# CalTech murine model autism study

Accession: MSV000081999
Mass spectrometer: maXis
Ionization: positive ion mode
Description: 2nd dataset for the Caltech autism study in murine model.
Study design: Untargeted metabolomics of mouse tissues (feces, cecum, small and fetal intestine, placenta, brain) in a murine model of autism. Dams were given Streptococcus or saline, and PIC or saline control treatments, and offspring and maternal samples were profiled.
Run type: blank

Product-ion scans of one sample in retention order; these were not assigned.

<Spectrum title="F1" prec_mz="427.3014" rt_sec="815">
<mz_array>427.303 162.912 425.270 157.017 425.217 319.173 390.339 425.179 299.162 381.234 177.781 258.888 379.829 135.969 198.858 293.048 361.826 385.239 411.312 421.795 409.105 379.218</mz_array>
<intensity_array>100 13 10 9 8 7 7 7 6 6 6 6 6 6 6 5 5 5 5 4 4 4</intensity_array>
</Spectrum>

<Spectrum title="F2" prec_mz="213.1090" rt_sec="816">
<mz_array>213.110 170.192 116.035 130.085 149.941 184.073 195.114</mz_array>
<intensity_array>100 16 8 8 6 5 5</intensity_array>
</Spectrum>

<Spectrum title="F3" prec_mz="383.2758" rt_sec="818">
<mz_array>383.277 213.070 183.028 115.965 323.123 216.922 251.121 184.177 193.071 364.311 380.989 312.978 321.309 340.354 341.171 341.202 139.146 338.348 368.342 360.879 376.987 213.126</mz_array>
<intensity_array>100 7 7 7 7 7 6 6 5 5 5 5 5 5 5 5 4 4 4 4 4 4</intensity_array>
</Spectrum>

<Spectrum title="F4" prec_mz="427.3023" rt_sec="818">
<mz_array>427.302 425.281 425.215 190.970 425.794 382.719 403.932 394.282 425.111 135.113 362.789 425.407 383.983 90.980 299.149 190.898 382.328 404.257 352.211 223.005 361.183 425.346 216.930 283.088 298.012 358.758 385.225 420.650</mz_array>
<intensity_array>100 15 14 10 8 7 7 6 6 6 6 6 6 5 5 5 5 5 5 4 4 4 4 4 4 4 4 4</intensity_array>
</Spectrum>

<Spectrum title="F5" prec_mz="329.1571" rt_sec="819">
<mz_array>329.156 327.217 327.382 263.891 230.884 158.008 281.903 280.909 137.953 209.906 217.892 107.969 116.974 137.055 253.904 121.097 210.124 236.905 242.852 264.898 283.149 201.887 232.866 291.231 90.976 162.901 258.909 304.923</mz_array>
<intensity_array>100 13 12 11 10 9 9 9 9 8 8 7 7 6 6 6 6 6 6 6 6 5 5 5 5 5 5 5</intensity_array>
</Spectrum>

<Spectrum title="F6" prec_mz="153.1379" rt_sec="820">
<mz_array>153.138 124.087</mz_array>
<intensity_array>100 6</intensity_array>
</Spectrum>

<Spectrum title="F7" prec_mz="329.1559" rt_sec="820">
<mz_array>329.156 263.886 283.144 253.908 327.216 255.899 162.909 281.896 286.901 327.199 230.888 258.891 224.081 158.956 305.916 120.964 132.985 184.886 265.883 213.062 79.990 80.948 282.808 283.902 91.052 197.895 282.890 286.993</mz_array>
<intensity_array>100 25 18 13 11 11 10 10 10 9 9 9 7 7 7 6 6 6 6 6 5 5 5 5 5 5 4 4</intensity_array>
</Spectrum>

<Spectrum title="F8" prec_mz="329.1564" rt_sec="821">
<mz_array>329.157 284.815 190.905 327.188 281.903 158.962 285.815 286.995 263.888 280.908 262.887 263.967 265.898 295.224 305.900 128.964 245.862 253.915 223.876 80.945 85.102 251.896 304.921 283.123 289.903 102.090 211.062 283.902</mz_array>
<intensity_array>100 23 22 18 13 11 10 9 9 8 8 8 8 8 8 7 7 7 7 7 7 7 6 6 6 5 5 5</intensity_array>
</Spectrum>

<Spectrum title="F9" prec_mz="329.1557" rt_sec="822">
<mz_array>329.154 283.157 283.901 263.880 286.906 265.939 222.859 262.892 281.902 216.035 229.889 158.964 188.121 290.823 231.888 327.339 245.884 265.898 275.169 163.110 260.877 176.042 257.888 111.079 122.913 327.105 194.866 213.035</mz_array>
<intensity_array>100 26 22 17 12 10 9 9 9 8 8 8 7 7 6 6 6 6 6 6 6 6 6 5 5 5 5 5</intensity_array>
</Spectrum>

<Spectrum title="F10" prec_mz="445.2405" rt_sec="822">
<mz_array>445.238 443.333 385.303 407.287 231.071 443.240 134.024 378.325 262.251 135.928 185.870 216.925 429.086 443.293 215.017 399.237 314.857 442.982</mz_array>
<intensity_array>100 21 6 6 6 6 5 5 5 4 4 4 4 4 4 3 3 3</intensity_array>
</Spectrum>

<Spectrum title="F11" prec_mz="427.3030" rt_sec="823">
<mz_array>427.305 90.975 425.198 424.463 425.357 417.251 189.020 369.157 336.318 342.821 377.178 80.947 186.981 117.961 353.192 425.281 370.154 425.463 277.131 342.959 391.300 190.894 424.276 121.091 205.116 138.949 158.961</mz_array>
<intensity_array>100 13 11 11 9 8 7 7 7 7 7 6 6 6 6 6 5 5 5 5 5 4 4 4 4 4 4</intensity_array>
</Spectrum>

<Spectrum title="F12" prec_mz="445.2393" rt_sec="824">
<mz_array>445.239 399.232 443.333 443.280 443.221 184.882 442.347 221.074 208.912 400.230 267.054 243.122 332.749 116.982 341.186 82.944 441.140 80.947 427.309 315.179 327.285 427.273</mz_array>
<intensity_array>100 17 16 11 8 7 6 6 6 5 5 4 4 4 4 4 4 3 3 3 3 3</intensity_array>
</Spectrum>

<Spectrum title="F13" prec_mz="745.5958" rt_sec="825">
<mz_array>745.594 489.356 493.392 81.034 195.100 742.865 594.168 743.600 491.371 552.525 190.904 81.068 175.139 743.434 136.100 687.459 117.092 264.167 418.298 194.022 572.856 160.140 631.279 492.383 533.312 705.439 742.020 209.116</mz_array>
<intensity_array>100 6 5 4 4 3 3 3 3 3 3 2 2 2 2 2 2 2 2 2 2 2 2 2 2 2 2 2</intensity_array>
</Spectrum>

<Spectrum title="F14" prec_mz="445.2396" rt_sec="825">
<mz_array>445.241 399.241 443.342 443.306 341.132 443.271 160.074 342.796 341.183 333.112 442.393 203.020 170.997 175.034 246.903 277.909 403.214 247.016 409.171 90.977 175.130 366.920 354.231 396.186 421.261 437.985 204.984 210.951</mz_array>
<intensity_array>100 23 18 17 8 7 7 7 6 6 5 5 5 5 5 5 5 4 4 4 4 4 4 4 4 4 4 4</intensity_array>
</Spectrum>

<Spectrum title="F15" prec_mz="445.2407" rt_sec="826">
<mz_array>445.241 443.334 399.230 267.138 167.065 400.196 236.190 404.971 226.959 255.038 361.301 206.899 107.965 440.914 443.259 194.977 80.949 442.900 172.910 402.285 384.922 209.073 226.126 419.974 440.971 443.161 398.181</mz_array>
<intensity_array>100 24 8 6 6 6 6 6 5 5 5 5 4 4 4 4 4 4 3 3 3 3 3 3 3 2 2</intensity_array>
</Spectrum>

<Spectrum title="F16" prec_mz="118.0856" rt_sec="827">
<mz_array>118.086 116.972 118.123 117.085 117.976</mz_array>
<intensity_array>100 24 9 6 6</intensity_array>
</Spectrum>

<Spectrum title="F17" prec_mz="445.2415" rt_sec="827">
<mz_array>445.241 443.329 399.223 146.112 223.089 415.964 341.198 293.125 94.064 400.236 442.465 265.255 216.929 321.228 213.071 353.233 157.021 220.942 270.982 327.044 355.188 379.227 277.054 409.158 430.256 400.078 399.672</mz_array>
<intensity_array>100 23 11 8 7 7 7 6 6 6 5 5 5 5 4 4 4 4 4 4 4 4 3 3 3 3 3</intensity_array>
</Spectrum>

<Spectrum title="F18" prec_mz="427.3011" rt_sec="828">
<mz_array>427.303 425.217 425.287 226.947 425.177 425.458 196.019 317.969 242.291 424.442 345.197 200.200 121.020 425.350 365.198 133.975 258.168 190.898 296.869 406.383 90.973 308.029 353.172 386.925 335.176 184.887</mz_array>
<intensity_array>100 11 11 10 9 9 7 7 6 6 6 6 5 5 5 5 5 4 4 4 3 3 3 3 3 3</intensity_array>
</Spectrum>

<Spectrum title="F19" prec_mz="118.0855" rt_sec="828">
<mz_array>118.086 116.972 117.977 118.126 117.956</mz_array>
<intensity_array>100 24 20 10 5</intensity_array>
</Spectrum>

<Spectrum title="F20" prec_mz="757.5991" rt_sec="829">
<mz_array>757.596 755.019 501.349 711.959 380.793 754.858 479.382 117.088 733.470 88.047 600.512 754.910 99.086 230.061 503.334 751.848 573.482 334.223 659.432 163.148 615.977 87.044 208.104 263.903 453.315 734.505 123.117 175.138</mz_array>
<intensity_array>100 14 11 8 8 7 7 7 7 6 6 5 5 5 5 5 5 5 5 5 5 4 4 4 4 4 4 4</intensity_array>
</Spectrum>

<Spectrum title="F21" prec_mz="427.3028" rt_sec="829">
<mz_array>427.308 425.284 425.465 127.016 132.970 356.236 356.807 407.351 140.977 358.960 150.987 247.004 215.038 413.266 253.873 425.215 230.939 282.061 386.239 425.129 359.187 301.134</mz_array>
<intensity_array>100 7 5 5 5 5 4 4 4 4 4 4 3 3 3 3 3 3 2 2 2 2</intensity_array>
</Spectrum>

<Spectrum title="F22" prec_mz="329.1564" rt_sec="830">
<mz_array>329.153 90.978 118.967 124.087 305.986 283.170 283.905 284.153 280.911 268.257 184.171 234.893 282.899 284.910 260.902 283.877 144.995 124.036 164.077 263.895 205.875 221.864 304.990 327.010 327.174 250.900 253.903 282.931</mz_array>
<intensity_array>100 12 8 8 8 8 7 6 6 6 5 5 5 5 5 5 5 5 5 5 5 5 5 5 5 4 4 4</intensity_array>
</Spectrum>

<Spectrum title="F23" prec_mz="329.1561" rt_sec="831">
<mz_array>329.157 263.897 190.902 90.977 313.258 283.150 211.883 216.927 280.872 222.855 281.903 286.905 286.983 293.231 225.859 198.101 294.151 327.384 204.843 240.873 243.980 255.171 268.957 248.881 119.956 125.014 244.842 176.028</mz_array>
<intensity_array>100 25 12 12 9 8 7 7 7 6 6 6 6 6 6 5 5 5 5 5 5 5 5 5 4 4 4 4</intensity_array>
</Spectrum>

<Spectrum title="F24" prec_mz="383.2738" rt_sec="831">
<mz_array>383.277 369.215 339.040 314.996 381.191 191.065 282.210 80.949 248.880 381.277 87.044 381.305 82.947 216.917 225.081 341.191</mz_array>
<intensity_array>100 9 9 9 8 8 8 7 7 7 7 7 6 6 6 3</intensity_array>
</Spectrum>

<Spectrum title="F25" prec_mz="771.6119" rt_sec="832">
<mz_array>771.613 87.046 769.588 769.676 117.041 769.551 117.092 353.908 493.388 515.357 687.150 767.775 267.168 483.370 522.001 163.999 233.174 265.862 421.302 477.869 81.034 200.124 464.990 666.764 667.069 247.243 347.145 768.552</mz_array>
<intensity_array>100 10 9 5 4 4 4 4 3 3 3 3 3 3 3 3 3 3 3 3 3 3 3 3 3 3 3 3</intensity_array>
</Spectrum>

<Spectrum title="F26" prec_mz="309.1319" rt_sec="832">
<mz_array>309.129 307.148 123.117 268.298 307.250 265.112 265.145 131.063 270.283 82.939 80.939 156.132 223.097 202.899 293.286 307.195 223.033 291.260</mz_array>
<intensity_array>100 19 12 11 11 10 10 9 9 8 7 7 7 7 7 5 5 4</intensity_array>
</Spectrum>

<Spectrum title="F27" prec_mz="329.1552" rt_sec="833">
<mz_array>329.154 263.887 282.898 240.872 327.218 286.912 286.839 327.166 230.891 304.702 282.041 90.978 273.129 279.902 283.155 312.020 158.962 218.890 281.902 286.714 293.217 249.903 245.878 262.890 327.253 290.152 310.312 217.159</mz_array>
<intensity_array>100 12 10 10 9 9 8 7 7 6 6 6 6 6 6 6 5 5 5 5 5 5 4 4 4 4 4 4</intensity_array>
</Spectrum>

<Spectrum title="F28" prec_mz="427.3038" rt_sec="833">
<mz_array>427.304 425.360 425.289 425.223 248.013 331.198 344.958 310.916 332.229 366.225 217.080 311.795 379.179 385.058 369.987 385.228 381.977 158.961 227.024 387.247 408.386 424.454</mz_array>
<intensity_array>100 12 11 10 5 5 5 5 4 4 4 4 4 4 4 4 3 3 3 3 3 3</intensity_array>
</Spectrum>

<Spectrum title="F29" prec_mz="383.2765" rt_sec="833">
<mz_array>383.277 216.930 326.180 261.259 313.070 337.209 341.203 351.231 165.052 90.976 117.100 207.091 340.821 255.049 340.355 375.983 324.250 341.981 365.163</mz_array>
<intensity_array>100 28 14 10 10 10 10 10 10 9 9 9 9 8 8 8 7 7 6</intensity_array>
</Spectrum>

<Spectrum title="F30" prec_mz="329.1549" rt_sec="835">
<mz_array>329.157 230.879 265.893 283.152 305.087 304.923 158.967 317.190 90.974 284.156 252.910 289.151 162.906 256.891 263.894 302.052 255.909 262.890 223.875 299.066 282.889 264.891</mz_array>
<intensity_array>100 11 10 10 10 9 9 9 8 8 7 7 7 7 6 6 6 6 5 5 5 4</intensity_array>
</Spectrum>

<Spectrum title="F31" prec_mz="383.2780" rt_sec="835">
<mz_array>383.280 381.268 338.343 341.193 216.925 82.946 253.238 362.867 357.955 359.819 240.966 148.000 335.194 317.892</mz_array>
<intensity_array>100 14 14 12 11 7 7 6 6 6 5 5 5 4</intensity_array>
</Spectrum>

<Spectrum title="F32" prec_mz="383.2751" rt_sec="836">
<mz_array>383.277 87.045 297.066 328.816 251.184 314.982 197.183 381.197 111.078 338.344 348.290 90.977 96.919 214.984 381.655 171.114 140.062 365.215 304.185 85.102 216.925</mz_array>
<intensity_array>100 6 6 6 5 5 5 5 5 5 5 4 4 4 4 4 4 4 3 3 3</intensity_array>
</Spectrum>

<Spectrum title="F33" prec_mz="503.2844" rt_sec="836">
<mz_array>503.282 501.340 457.275 464.945 439.958 411.266 501.310 264.938 194.950 188.982 457.245 399.229 437.978 85.100 168.076 399.251 469.828 357.187 368.887 460.914 292.152 369.214 153.027 286.800 475.998 501.190 465.329 457.960</mz_array>
<intensity_array>100 11 9 6 6 6 5 5 5 4 4 4 4 4 4 4 4 4 4 3 3 3 3 3 3 3 3 3</intensity_array>
</Spectrum>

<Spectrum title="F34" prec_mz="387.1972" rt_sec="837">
<mz_array>387.198 385.255 385.215 385.183 339.344 385.097 341.187 267.001 356.954 369.293 150.022 296.197 218.908 80.944 98.973 215.952 196.922 321.858 319.989</mz_array>
<intensity_array>100 56 12 8 8 7 6 5 5 5 4 4 4 4 4 4 3 3 2</intensity_array>
</Spectrum>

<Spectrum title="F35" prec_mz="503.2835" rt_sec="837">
<mz_array>503.280 501.327 457.280 456.997 394.047 389.188 278.979 304.075 484.345 377.359 459.196 294.213 477.389 145.095 242.268 248.155 463.763 495.771 501.473 281.011 434.837 447.287 471.337 501.277 229.012 333.856 341.188 246.146</mz_array>
<intensity_array>100 13 10 5 5 5 5 5 5 4 4 4 4 4 4 4 4 4 4 4 4 3 3 3 3 3 3 3</intensity_array>
</Spectrum>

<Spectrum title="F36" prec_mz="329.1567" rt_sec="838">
<mz_array>329.157 283.152 158.957 163.040 253.908 263.891 90.975 200.968 173.096 230.885 160.977 258.876 327.187 240.873 237.896 303.918 323.987 196.868 245.874 327.221 281.895</mz_array>
<intensity_array>100 19 15 13 12 10 9 8 8 8 7 7 7 7 6 6 5 5 5 5 4</intensity_array>
</Spectrum>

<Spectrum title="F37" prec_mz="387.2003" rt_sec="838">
<mz_array>387.198 385.253 385.291 385.180 341.200 80.948 380.803 207.940 253.114 342.200 82.945 342.975 119.080 283.140 325.236 117.976 322.325 90.976 284.816</mz_array>
<intensity_array>100 33 12 10 5 4 4 4 3 3 3 3 3 3 3 3 2 2 2</intensity_array>
</Spectrum>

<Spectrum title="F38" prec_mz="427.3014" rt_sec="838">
<mz_array>427.304 425.221 215.014 216.904 415.777 425.292 90.979 175.012 303.049 339.122 425.441 148.975 284.961 220.864 184.890 208.931 258.899 347.899 365.064 365.144 425.355 218.849 411.216 245.050 283.097 363.814 385.238 422.173</mz_array>
<intensity_array>100 7 5 5 5 4 4 4 4 4 4 3 3 3 3 3 3 3 3 3 3 3 3 2 2 2 2 2</intensity_array>
</Spectrum>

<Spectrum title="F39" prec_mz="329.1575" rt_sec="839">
<mz_array>329.155 262.889 281.890 213.056 248.894 263.890 160.913 123.079 293.210 261.130 327.256 190.895 327.371 279.909 312.316 243.046 90.979 213.885 311.963 327.151 212.879 232.867 235.894</mz_array>
<intensity_array>100 12 12 11 10 10 9 8 8 8 8 7 7 7 7 6 6 6 6 6 5 5 4</intensity_array>
</Spectrum>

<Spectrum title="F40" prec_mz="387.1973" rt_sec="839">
<mz_array>387.199 385.253 385.287 341.196 90.974 190.902 385.211 277.198 339.335 125.127 347.227 385.124 219.021 132.987 342.783 169.060 208.917 385.147 383.428</mz_array>
<intensity_array>100 30 12 9 5 5 5 5 4 4 4 4 3 3 3 3 3 3 2</intensity_array>
</Spectrum>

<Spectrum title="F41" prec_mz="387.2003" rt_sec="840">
<mz_array>387.200 385.253 341.196 305.202 80.953 203.104 287.102 385.154 149.129 208.896 233.952 136.961 345.146 349.229 186.082 251.030 322.315 329.145 144.040 216.868 379.973 366.993 276.946 320.853 216.919 219.046 263.910 302.011</mz_array>
<intensity_array>100 52 13 7 7 6 5 5 4 4 4 4 4 4 4 4 4 4 4 4 4 3 3 3 3 3 3 3</intensity_array>
</Spectrum>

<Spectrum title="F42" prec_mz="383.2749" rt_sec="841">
<mz_array>383.274 216.921 339.359 149.016 339.329 136.045 338.348 381.106 217.063 80.949 358.028 289.101 381.389</mz_array>
<intensity_array>100 9 8 7 6 6 5 5 5 5 4 4 4</intensity_array>
</Spectrum>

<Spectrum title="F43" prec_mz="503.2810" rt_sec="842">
<mz_array>503.282 501.329 427.321 284.292 457.286 174.951 462.968 367.175 466.216 107.966 464.136 189.047 257.082 497.381 213.074 429.309 268.081 457.251 479.476 494.429 427.171 479.361 501.205 501.380 123.050 369.156 401.236 436.774</mz_array>
<intensity_array>100 23 6 6 6 5 5 5 5 4 4 4 4 4 4 4 4 4 4 4 4 4 4 4 3 3 3 3</intensity_array>
</Spectrum>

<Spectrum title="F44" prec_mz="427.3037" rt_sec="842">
<mz_array>427.302 425.220 381.338 386.994 118.002 80.948 90.976 425.334 164.079 311.111 349.228 425.178 367.067 198.856 357.196 411.216 199.131 325.156 291.180 344.967 357.171 288.938 251.010</mz_array>
<intensity_array>100 9 8 6 5 5 5 5 4 4 4 4 4 4 4 3 3 3 3 3 3 3 2</intensity_array>
</Spectrum>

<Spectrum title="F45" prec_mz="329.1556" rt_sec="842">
<mz_array>329.158 283.084 283.898 237.899 90.976 158.963 291.058 264.888 327.069 260.883 240.269 216.887 245.881 280.902 327.196 117.074 258.882 96.920 184.885 190.898 307.206 80.946 282.812 293.871 122.091</mz_array>
<intensity_array>100 10 9 8 8 7 7 7 7 7 6 6 5 5 5 5 5 4 4 4 4 4 4 4 3</intensity_array>
</Spectrum>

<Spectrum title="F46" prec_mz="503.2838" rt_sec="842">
<mz_array>503.283 457.280 501.340 80.948 359.199 271.127 187.025 213.042 464.089 162.994 172.964 473.210 83.088 183.043 240.903 217.004 255.072 335.712 157.009 275.864 181.047 229.088 283.999 286.983 318.121 339.191 426.798 149.005</mz_array>
<intensity_array>100 14 8 6 6 5 5 5 4 4 4 4 4 4 4 4 4 4 3 3 3 3 3 3 3 3 3 3</intensity_array>
</Spectrum>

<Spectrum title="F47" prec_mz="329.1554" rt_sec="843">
<mz_array>329.155 159.965 90.977 281.902 327.249 240.269 238.913 146.995 190.899 314.237 225.104 260.884 258.895 136.980 221.976 252.902 184.887 283.138 260.129 158.959 326.390 175.001 240.875</mz_array>
<intensity_array>100 16 12 11 10 10 10 9 9 9 9 9 8 7 7 7 6 6 5 4 4 4 4</intensity_array>
</Spectrum>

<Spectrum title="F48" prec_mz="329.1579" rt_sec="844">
<mz_array>329.158 281.901 90.976 263.890 327.259 95.087 230.888 280.904 327.240 95.015 171.023 263.121 197.183 327.069 162.909 261.897 272.254 281.961 305.971 327.111 289.909 134.999 255.151 304.924 217.885 301.161 224.864 184.886</mz_array>
<intensity_array>100 27 17 13 11 9 8 8 8 8 8 7 7 6 6 6 6 6 6 6 6 6 6 6 5 5 5 5</intensity_array>
</Spectrum>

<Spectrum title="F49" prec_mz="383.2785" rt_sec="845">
<mz_array>383.275 338.346 87.044 336.312 337.136 323.150 367.266 80.951 340.045 247.080 364.945 274.968 340.211</mz_array>
<intensity_array>100 24 18 10 9 7 7 7 7 7 6 6 6</intensity_array>
</Spectrum>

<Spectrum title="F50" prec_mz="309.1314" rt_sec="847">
<mz_array>309.127 307.116 307.219 101.063 82.945 202.977 158.954 179.071 140.908 218.850 151.150 175.020 140.072 217.042 251.124 268.270 307.178</mz_array>
<intensity_array>100 20 19 13 13 13 11 11 10 10 10 9 9 6 6 5 5</intensity_array>
</Spectrum>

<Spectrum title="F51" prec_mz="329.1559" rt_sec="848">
<mz_array>329.154 158.967 263.887 80.952 175.984 286.910 327.209 244.869 90.972 327.173 304.034 283.133 304.920 240.872 281.904 222.221 251.920 327.256 230.890 221.865 262.032 327.135 251.157 284.812</mz_array>
<intensity_array>100 20 16 14 12 12 12 11 10 10 9 9 8 8 7 7 7 7 6 6 6 6 5 4</intensity_array>
</Spectrum>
